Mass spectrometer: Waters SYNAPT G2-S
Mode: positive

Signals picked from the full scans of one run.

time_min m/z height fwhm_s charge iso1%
4.98 421.110 4.5e2 40 - -
4.98 411.236 4.2e2 32 - -
4.98 111.969 2.8e2 41 - -
5.04 245.895 1.7e3 84 - -
5.04 407.131 1.3e3 16 - -
5.04 214.918 1.0e3 93 - -
5.04 399.161 9.7e2 25 - -
5.04 158.962 8.0e2 141 - -
5.04 237.936 4.7e2 61 - -
5.04 131.951 4.7e2 101 - -
5.04 207.985 4.1e2 36 - -
5.04 266.915 3.8e2 56 - -
5.04 201.887 3.4e2 44 - -
5.04 309.081 3.3e2 32 - -
5.04 173.931 2.5e2 45 - -
5.12 191.941 1.6e3 93 - -
5.12 299.128 1.4e3 20 - -
5.12 236.939 1.0e3 84 - -
5.12 567.296 7.1e2 33 - -
5.12 286.921 7.0e2 98 - -
5.12 277.109 5.7e2 41 - -
5.12 116.976 5.0e2 68 - -
5.12 196.913 4.6e2 69 - -
5.12 181.073 4.0e2 73 - -
5.12 247.891 3.9e2 61 - -
5.17 123.081 2.4e3 32 - -
5.17 167.918 1.4e3 156 - -
5.17 153.023 1.4e3 16 - -
5.17 425.141 1.4e3 28 - -
5.17 112.957 1.3e3 121 - -
5.17 203.107 1.3e3 20 - -
5.17 219.139 5.0e2 36 - -
5.17 199.181 4.3e2 33 - -
5.17 149.060 4.3e2 32 - -
5.17 158.003 3.4e2 16 - -
5.17 234.084 3.1e2 36 - -
5.17 317.139 3.0e2 36 - -
5.25 288.216 1.9e3 15 - -
5.25 245.078 1.4e3 36 - -
5.25 461.142 5.4e2 25 - -
5.25 253.088 4.2e2 28 - -
5.25 166.934 3.8e2 28 - -
5.25 431.185 3.8e2 36 - -
5.25 107.050 2.7e2 20 - -
5.25 295.165 2.4e2 51 - -
5.25 161.060 2.0e2 33 - -
5.31 166.008 1.3e3 12 - -
5.31 115.055 1.1e3 20 - -
5.31 195.070 7.2e2 23 - -
5.31 331.208 6.2e2 32 - -
5.31 270.909 5.5e2 51 - -
5.31 184.885 4.4e2 80 - -
5.31 124.992 2.6e2 53 - -
5.37 203.143 1.7e3 28 - -
5.37 125.987 1.2e3 212 - -
5.37 144.993 1.2e3 170 - -
5.37 313.133 1.0e3 25 - -
5.37 175.148 9.8e2 25 - -
5.37 239.165 6.9e2 15 - -
5.37 383.140 5.3e2 16 - -
5.45 209.928 5.4e2 98 - -
5.45 237.150 5.0e2 23 - -
5.45 156.043 4.2e2 36 - -
5.45 179.917 3.8e2 64 - -
5.45 353.163 3.2e2 20 - -
5.51 208.944 1.6e3 121 - -
5.51 151.923 1.0e3 28 - -
5.51 209.940 9.6e2 129 - -
5.51 117.935 7.6e2 76 - -
5.51 227.885 5.1e2 98 - -
5.51 103.956 4.1e2 61 - -
5.51 273.168 3.3e2 44 - -
5.51 221.050 3.1e2 41 - -
5.51 287.919 2.7e2 64 - -
5.58 345.188 1.6e3 25 - -
5.64 249.146 1.5e3 37 - -
5.64 163.149 1.4e3 20 - -
5.64 451.193 7.6e2 13 - -
5.64 117.960 5.0e2 84 - -
5.64 410.150 4.6e2 48 - -
5.72 239.127 4.4e2 25 - -
5.78 285.111 6.0e2 20 - -
5.78 221.117 4.2e2 15 - -
5.84 155.086 1.2e3 49 - -
5.84 279.121 1.0e3 20 - -
5.84 217.084 6.8e2 53 - -
5.92 219.138 2.2e3 46 - -
5.92 173.133 2.2e3 61 - -
5.92 309.131 2.0e3 29 - -
5.92 214.987 1.7e3 49 - -
5.92 205.123 1.4e3 73 - -
5.92 449.141 1.2e3 12 - -
5.92 317.150 6.6e2 28 - -
5.98 151.112 2.5e3 46 - -
5.98 433.146 2.3e3 29 - -
5.98 411.199 1.5e3 25 - -
5.98 342.133 1.4e3 29 - -
5.98 236.168 8.8e2 32 - -
6.06 471.221 2.1e3 29 - -
6.06 121.065 1.8e3 25 - -
